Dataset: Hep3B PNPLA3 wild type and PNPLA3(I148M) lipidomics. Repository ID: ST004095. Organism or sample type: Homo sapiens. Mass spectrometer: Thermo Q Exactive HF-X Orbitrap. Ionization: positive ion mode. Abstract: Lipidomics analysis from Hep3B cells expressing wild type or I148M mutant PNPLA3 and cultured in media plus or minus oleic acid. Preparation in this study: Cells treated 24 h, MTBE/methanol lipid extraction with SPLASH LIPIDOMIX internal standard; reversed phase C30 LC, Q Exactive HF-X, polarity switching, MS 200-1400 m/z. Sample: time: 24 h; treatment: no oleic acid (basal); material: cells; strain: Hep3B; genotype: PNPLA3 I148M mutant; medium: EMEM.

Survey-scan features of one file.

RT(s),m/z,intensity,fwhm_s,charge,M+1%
1182,205.1862,1.5e6,11,-,-
1182,802.3268,1.5e6,5,-,-
1182,803.7087,1.1e6,9,-,-
1182,1576.3630,5.5e6,7,1,123
1182,214.4397,3.8e6,9,-,-
1182,801.3117,2.3e6,8,-,-
1182,482.4049,1.8e6,326,-,-
1182,794.3091,1.7e6,4,-,-
1182,906.8482,1.3e6,8,-,-
1182,1592.3413,1.3e6,8,-,-
1182,282.2789,1.1e6,31,-,-
1183,1550.3494,4.5e6,5,1,113
1184,815.6523,5.8e6,9,1,53
1184,825.7363,1.7e6,6,-,-
1185,789.6358,3.2e6,5,1,56
1186,1656.4236,1.7e6,6,-,-
1186,878.7717,1.1e6,9,-,-
1186,1446.0243,9.3e5,11,-,-
1187,1675.4711,6.4e6,7,1,91
1187,601.5183,4.4e6,7,1,50
1187,1725.4903,3.3e6,7,1,116
1187,985.8795,2.4e6,168,-,-
1187,702.6504,2.2e6,121,-,-
1187,1681.4321,1.4e6,9,-,-
1187,1753.5116,1.3e6,6,-,-
1188,867.6838,4.4e6,12,-,-
1188,1699.4749,4.1e6,7,1,153
1188,952.7950,2.8e6,4,-,-
1188,1751.5043,2.2e6,5,-,-
1188,1654.4147,2.1e6,13,-,-
1188,623.5032,1.4e6,4,-,-
1188,1421.0192,1.3e6,7,-,-
1188,1731.4478,1.2e6,4,1,69
1188,246.1011,1.2e6,10,-,-
1188,628.4992,1.2e6,12,-,-
1188,420.3318,6.7e5,8,-,-
1189,917.6989,3.7e6,5,1,64
1189,1250.1355,3.2e6,6,1,91
1189,597.4873,3.2e6,4,1,46
1189,1647.4448,1.7e6,6,-,-
1189,214.4440,1.5e6,4,-,-
1189,1705.4344,1.3e6,5,1,90
1189,1679.4194,1.1e6,4,1,116
1189,902.7800,4.7e6,11,1,60
1189,853.7164,2.9e6,12,-,-
1189,926.7807,2.8e6,4,1,59
1189,1267.1614,2.4e6,6,1,112
1189,854.0007,1.7e6,5,-,-
1189,839.5998,1.5e6,6,-,-
1189,672.5258,1.1e6,12,-,-
1189,352.2455,1.1e6,25,-,-
1189,840.5891,8.7e5,6,-,-
1189,234.0969,7.8e5,9,-,-
1189,1027.9107,7.8e5,8,-,-
1189,271.1513,5.8e5,5,-,-
1190,891.6833,3.1e6,5,1,68
1190,664.4571,1.2e6,12,-,-
1190,565.5662,1.1e6,9,-,-
1190,313.2734,7.6e5,8,-,-
1190,391.2837,6.0e5,5,-,-
1191,874.7269,1.4e6,29,-,-
1191,759.6722,1.4e6,9,1,61
1191,704.6295,1.3e6,82,-,-
1191,1611.4422,1.3e6,9,-,-
1191,1445.0217,1.2e6,12,-,-
1191,496.4209,1.1e6,27,-,-
1191,504.0406,9.5e5,7,-,-
1191,1005.8565,7.8e5,5,-,-
1192,1729.5099,1.1e6,7,-,-
1192,1472.0367,6.7e5,6,-,-
1193,787.6766,2.5e6,5,-,-
1193,725.6870,1.5e6,58,-,-
1193,916.7444,1.4e6,5,-,-
1193,914.8137,1.3e6,9,-,-
1193,961.8042,1.0e6,12,-,-
1194,893.6990,4.1e6,6,1,63
1194,928.7958,3.5e6,6,1,65
1194,868.6864,2.6e6,12,1,47
1194,889.7256,2.0e6,5,1,46
1194,1703.4967,1.6e6,13,-,-
1194,915.7410,1.5e6,5,-,-
1194,584.4730,1.3e6,13,-,-
1194,707.6058,1.1e6,25,-,-
1194,829.7262,1.0e6,10,-,-
1194,369.3512,9.2e5,9,-,-
1194,627.5344,8.8e5,4,-,-
1194,955.8133,8.7e5,5,-,-
1194,1397.0187,8.2e5,4,-,-
1194,747.6623,8.1e5,10,-,-
1195,1423.0357,5.8e6,13,1,83
1195,599.5032,2.9e6,6,1,47
1195,1449.0521,2.1e6,7,1,82
1195,1728.5074,1.9e6,13,-,-
1195,419.3150,1.1e6,12,-,-
1195,960.8010,1.0e6,12,-,-
1195,537.5350,8.6e5,10,-,-
1196,953.7563,4.7e6,4,1,71
1196,865.7247,4.6e6,5,-,-
1196,969.7306,2.1e6,5,-,-
1196,1004.8272,1.2e6,4,-,-
1197,589.5185,3.9e6,6,-,-
1197,952.8128,2.7e6,4,-,-
1197,881.6974,1.4e6,4,-,-
1198,890.7793,2.9e6,11,1,62
1198,590.5220,2.6e6,4,-,-
1198,1678.4915,2.5e6,4,1,59
1198,855.6832,2.3e6,12,1,82
1198,1765.5214,2.1e6,6,1,121
1198,815.7818,2.0e6,3,-,-
1198,964.8267,1.9e6,8,-,-
1198,1631.4200,1.6e6,6,-,-
1198,1828.5418,5.8e6,4,1,56
1198,943.7152,5.8e6,5,1,67
1198,1625.4594,5.4e6,4,1,119
1198,578.5221,5.1e6,7,1,18
1198,1739.5063,5.0e6,5,1,146
1198,1651.4755,4.0e6,5,1,125
1198,1663.4752,3.8e6,9,1,79
1198,1827.5373,3.0e6,3,-,-
1198,1425.0425,2.8e6,10,-,-
1198,1637.4592,2.8e6,7,1,95
1198,905.7572,2.7e6,5,1,56
1198,649.5188,2.1e6,5,1,65
1198,1719.4488,1.8e6,7,1,67
1198,830.6707,1.8e6,6,-,-
1198,230.6920,1.3e6,4,-,-
1198,230.9432,8.6e5,4,-,-
1198,686.6577,8.5e5,21,-,-
1198,202.1807,8.0e5,8,-,-
1199,561.4872,5.6e6,7,1,40
1199,1599.4437,4.9e6,5,1,110
1199,978.8112,4.2e6,6,1,78
1199,1801.5227,3.9e6,5,1,150
1199,1751.5092,2.5e6,5,1,95
1199,687.6307,2.5e6,81,-,-
1199,570.4573,2.2e6,341,-,-
1199,829.6684,2.0e6,9,-,-
1199,1612.4470,1.7e6,13,-,-
1199,847.7085,1.3e6,8,-,-
1199,1694.4424,1.3e6,9,-,-
1199,1000.8937,1.3e6,15,-,-
1199,230.6983,1.2e6,3,-,-
1199,713.6556,8.4e5,21,-,-
1199,208.6849,8.3e5,5,-,-
1199,701.6546,8.0e5,8,-,-
1199,716.5521,7.0e5,17,-,-
1200,623.5030,7.2e6,5,1,39
1200,537.4876,6.9e6,5,1,43
1200,509.4562,5.5e6,6,1,27
1200,1687.4758,5.1e6,5,1,133
1200,665.5978,4.7e6,16,-,-
1200,1573.4285,3.2e6,5,1,75
1200,864.7649,2.9e6,9,1,73
1200,963.8184,2.1e6,19,-,-
1200,1661.4592,2.0e6,4,-,-
1200,1406.0116,1.8e6,7,-,-
1200,224.1941,1.3e6,5,-,-
1200,224.1881,1.3e6,5,-,-
1200,701.5825,1.2e6,7,-,-
1200,527.4344,1.1e6,19,-,-
1201,917.6990,7.3e6,5,1,87
1201,952.7948,6.0e6,4,1,59
1201,879.7402,3.9e6,6,1,49
1201,787.6785,3.5e6,5,1,51
1201,1026.8484,3.1e6,5,1,78
1201,1775.5026,2.9e6,4,1,167
1201,668.6164,2.3e6,62,-,-
1201,1725.4885,1.8e6,6,1,113
1201,904.6697,1.5e6,4,-,-
1201,703.6547,1.1e6,83,-,-
1201,905.6853,8.4e5,4,-,-
1201,218.2113,8.0e5,20,-,-
1203,313.3210,1.8e6,168,-,-
1203,891.7400,1.7e6,8,1,70
1203,759.6728,1.3e6,10,-,-
1203,1702.4893,9.2e5,4,-,-
1204,865.7256,5.0e6,7,1,72
1204,825.6938,3.5e6,4,-,-
1204,729.6580,2.4e6,26,1,40
1204,881.6991,2.0e6,4,1,55
1204,916.7949,1.7e6,5,1,75
1204,1476.0688,1.4e6,4,-,-
1204,419.3151,1.3e6,9,-,-
1204,587.5030,1.3e6,6,-,-
1205,955.7701,5.3e6,6,1,67
1205,746.6583,3.1e6,65,-,-
1205,971.7447,2.1e6,6,1,63
1205,915.7415,1.1e6,5,-,-
1205,679.5694,1.0e6,5,-,-
1205,246.1010,7.8e5,6,-,-
1205,234.0969,6.4e5,6,-,-
1205,688.5212,5.7e5,4,-,-
1206,683.6566,1.9e6,26,-,-
1206,794.7225,1.8e6,4,-,-
1206,1006.8435,1.5e6,5,-,-
1206,1027.9115,1.1e6,6,-,-
1206,953.7587,1.1e6,4,-,-
1206,669.6260,9.3e5,18,-,-
1206,1858.5871,1.5e6,6,-,-
1206,1768.5375,1.5e6,7,-,-
1206,966.8466,1.5e6,5,-,-
1206,965.8282,1.0e6,7,-,-
1206,1005.8554,9.3e5,5,-,-
1206,652.5373,9.2e5,4,-,-
1206,615.4873,6.8e5,6,-,-
1207,945.7298,6.5e6,6,1,60
1207,980.8252,4.9e6,7,1,57
1207,369.3512,1.9e6,4,-,-
1207,653.5493,1.8e6,4,-,-
1207,556.4416,1.2e6,9,-,-
1207,628.4987,9.7e5,10,-,-
1207,1011.9160,9.2e5,4,-,-
1207,746.5634,7.8e5,6,-,-
1208,954.8109,7.2e6,5,1,61
1208,919.7147,6.1e6,6,1,75
1208,1831.5693,3.0e6,5,1,147
1208,933.0773,1.9e6,3,-,-
1208,664.4566,1.4e6,9,-,-
1208,732.5498,1.3e6,5,-,-
1208,1810.5153,1.1e6,4,1,153
1208,1793.5490,9.7e5,7,-,-
1208,224.9486,8.6e5,4,-,-
1209,1779.5368,7.3e6,4,1,112
1209,1805.5527,6.3e6,4,1,116
1209,625.5186,5.0e6,6,1,38
1209,899.6840,3.2e6,4,-,-
1209,899.8919,2.6e6,3,-,-
1209,907.7740,2.5e6,7,-,-
1209,941.8331,2.1e6,4,-,-
1209,940.8281,2.1e6,5,-,-
1209,1769.5419,2.0e6,4,-,-
1209,1785.4952,2.0e6,4,-,-
1209,939.8120,1.8e6,4,-,-
1209,651.5340,1.6e6,8,-,-
1209,700.6062,1.5e6,72,-,-
1209,658.5959,1.5e6,15,-,-
1209,224.6982,1.1e6,4,-,-
1210,599.5029,5.6e6,5,1,37
1210,1753.5221,4.5e6,4,1,116
1210,224.6921,1.1e6,5,-,-
1211,930.8118,2.9e6,5,-,-
1211,962.8168,2.6e6,15,-,-
1211,963.9058,1.9e6,128,-,-
1212,856.8104,3.8e6,4,-,-
1212,1684.5405,3.7e6,4,-,-
1212,1666.4936,3.4e6,4,-,-
1212,855.7351,3.4e6,7,-,-
1212,1691.5020,2.7e6,4,1,107
1213,1641.5657,7.6e6,4,1,101
1213,1678.4924,2.8e6,4,-,-
1213,1665.4916,2.1e6,4,-,-
1213,302.7940,1.8e6,9,-,-
1213,214.4414,6.0e6,9,-,-
1213,856.0451,4.0e6,7,-,-
1213,841.5876,3.9e6,13,-,-
1213,857.0597,2.1e6,4,-,-
1213,842.5788,1.9e6,13,-,-
1214,1658.4448,4.3e6,10,-,-
1214,212.1884,2.7e6,10,-,-
1214,212.1941,2.5e6,13,-,-
1214,212.4394,2.0e6,5,-,-
1215,1632.4338,4.3e6,5,1,119
1215,831.7388,2.6e6,12,-,-
1216,815.8948,4.9e6,6,-,-
1216,843.6838,3.5e6,9,-,-
1216,816.8866,3.1e6,5,-,-
1216,879.7843,2.9e6,16,-,-
1216,205.6846,2.8e6,7,-,-
1216,302.7900,2.7e6,12,-,-
1216,205.6902,2.6e6,8,-,-
1217,911.7899,3.6e6,7,-,-
1217,790.2032,2.1e6,4,-,-
1218,1606.4045,4.9e6,4,1,151
1218,853.7731,2.1e6,13,-,-
1219,1659.4488,6.0e6,9,-,-
1219,1755.5379,2.0e6,6,1,152
1219,867.2752,1.7e6,10,-,-
1219,883.4115,1.7e6,10,-,-
1220,857.7585,2.7e6,5,-,-
1220,313.2737,1.4e6,8,-,-
1221,964.8324,7.0e6,8,1,89
1221,860.7684,6.9e6,5,-,-
1221,930.8089,4.5e6,10,1,57
1221,1684.4602,3.1e6,12,1,108
1221,1711.4816,2.8e6,5,-,-
1221,1781.5524,1.7e6,7,1,113
1221,313.3210,1.5e6,22,-,-
1221,218.6980,1.4e6,5,-,-
1222,904.7983,7.1e6,7,1,63
1222,869.6993,5.4e6,7,1,68
1222,895.7148,4.1e6,9,-,-
1222,985.8816,2.7e6,21,-,-
1222,881.7481,2.4e6,10,-,-
1222,857.0572,1.7e6,5,-,-
1222,212.4446,9.0e5,4,-,-
1222,1667.5090,4.8e6,9,1,106
1222,718.6455,2.2e6,24,-,-
1222,903.7414,1.8e6,4,-,-
1223,1002.8484,7.4e6,5,-,-
1223,1757.5512,5.7e6,11,1,109
1223,1641.4900,2.8e6,6,1,87
1223,1004.8558,2.1e6,4,-,-
1223,570.4572,1.6e6,21,-,-
1223,703.6553,1.3e6,17,-,-
1223,702.5372,1.2e6,6,-,-
1224,627.5341,4.3e6,5,1,40
1224,565.5171,2.5e6,6,-,-
1224,1026.8468,2.1e6,4,-,-
1224,1738.5027,1.1e6,6,-,-
1224,394.3523,1.1e6,7,-,-
1225,956.8250,4.5e6,5,1,57
1225,921.7300,3.4e6,5,1,76
1225,1783.5681,3.3e6,9,1,131
1225,834.7542,2.0e6,7,-,-
1225,883.7732,2.0e6,5,1,79
1225,816.7098,1.4e6,4,-,-
1225,942.8422,1.3e6,4,-,-
1226,703.6251,6.1e6,24,-,-
1226,896.7190,3.3e6,9,-,-
1226,1054.8795,2.5e6,5,1,73
1226,707.6063,1.2e6,16,-,-
1226,759.6725,1.2e6,17,-,-
1226,858.7610,1.1e6,7,-,-
1227,1745.5532,6.8e6,11,1,112
1227,893.7564,6.1e6,5,1,77
1227,723.6009,3.6e6,21,1,57
1227,909.7288,2.1e6,4,-,-
1227,658.5955,1.7e6,21,-,-
1227,725.6880,1.6e6,6,-,-
1227,945.8310,1.3e6,5,-,-
1228,1693.5212,6.9e6,9,1,102
1228,1028.8633,5.7e6,6,1,95
1228,870.2355,3.6e6,3,-,-
1228,855.4295,3.1e6,6,-,-
1228,369.3512,2.2e6,5,-,-
1228,702.6506,2.1e6,23,-,-
1228,1724.4943,1.8e6,9,1,108
1228,438.3786,1.4e6,22,-,-
1228,964.9093,1.1e6,16,-,-
1228,282.2788,8.9e5,17,-,-
1228,1822.5864,8.8e5,5,-,-
1229,883.7150,5.7e6,5,1,73
1229,1712.4929,2.5e6,5,1,121
1229,614.4834,1.9e6,24,-,-
1229,215.6922,1.8e6,5,-,-
1229,967.8814,1.7e6,17,1,94
1229,863.2478,1.2e6,3,-,-
1229,215.9435,9.4e5,3,-,-
1230,591.5345,4.7e6,7,1,45
1230,1686.4741,4.2e6,5,1,93
1230,955.7722,1.5e6,5,-,-
1230,209.1940,1.4e6,6,-,-
1230,215.6982,1.3e6,5,-,-
1230,540.4467,1.2e6,17,-,-
1230,857.6989,5.5e6,6,1,53
1230,663.4531,2.1e6,22,-,-
1230,1796.5730,1.9e6,5,-,-
1230,209.1886,1.5e6,6,-,-
1230,605.5493,1.5e6,10,-,-
1230,209.4396,1.2e6,4,-,-
1232,1660.4573,5.3e6,4,1,93
1232,1770.5547,3.0e6,5,1,149
1232,829.7412,2.5e6,7,-,-
1232,843.8879,2.4e6,7,-,-
1232,990.8488,1.7e6,13,1,54
1232,830.7314,1.5e6,5,-,-
1232,844.9034,1.4e6,5,-,-
1232,1750.5102,1.2e6,8,1,96
1232,1603.4739,5.4e6,4,1,106
1232,1743.5391,3.7e6,4,1,77
1232,665.6546,3.7e6,58,-,-
1232,867.7858,2.2e6,6,-,-
1232,1634.4473,1.7e6,4,-,-
1232,584.4723,1.1e6,8,-,-
1233,565.5187,5.8e6,4,1,35
1233,929.7593,4.0e6,4,1,54
1233,831.6839,2.8e6,5,-,-
1233,1797.5837,2.6e6,11,1,122
1233,666.6009,2.4e6,56,-,-
1233,945.7300,1.6e6,4,-,-
1233,817.5395,1.2e6,4,-,-
1233,290.2685,7.3e5,6,-,-
1234,983.8031,4.8e6,5,1,67
1234,1772.5710,4.8e6,12,1,55
1234,704.6289,1.3e6,20,-,-
1234,338.3411,9.1e5,7,-,-
1235,935.8049,4.0e6,5,1,51
1235,893.7568,3.8e6,5,-,-
1235,1006.8632,3.3e6,8,-,-
1235,668.6165,2.2e6,26,1,61
1235,1824.6016,1.7e6,5,-,-
1235,725.6880,1.5e6,7,-,-
1235,853.7254,9.6e5,5,-,-
1235,1783.5669,7.7e5,4,-,-
1236,973.7622,7.1e6,5,1,69
1236,1008.8569,6.1e6,5,1,71
1236,1887.6318,3.5e6,5,1,129
1236,679.5655,3.2e6,5,1,46
1236,944.2997,2.9e6,4,-,-
1236,961.4802,2.4e6,5,-,-
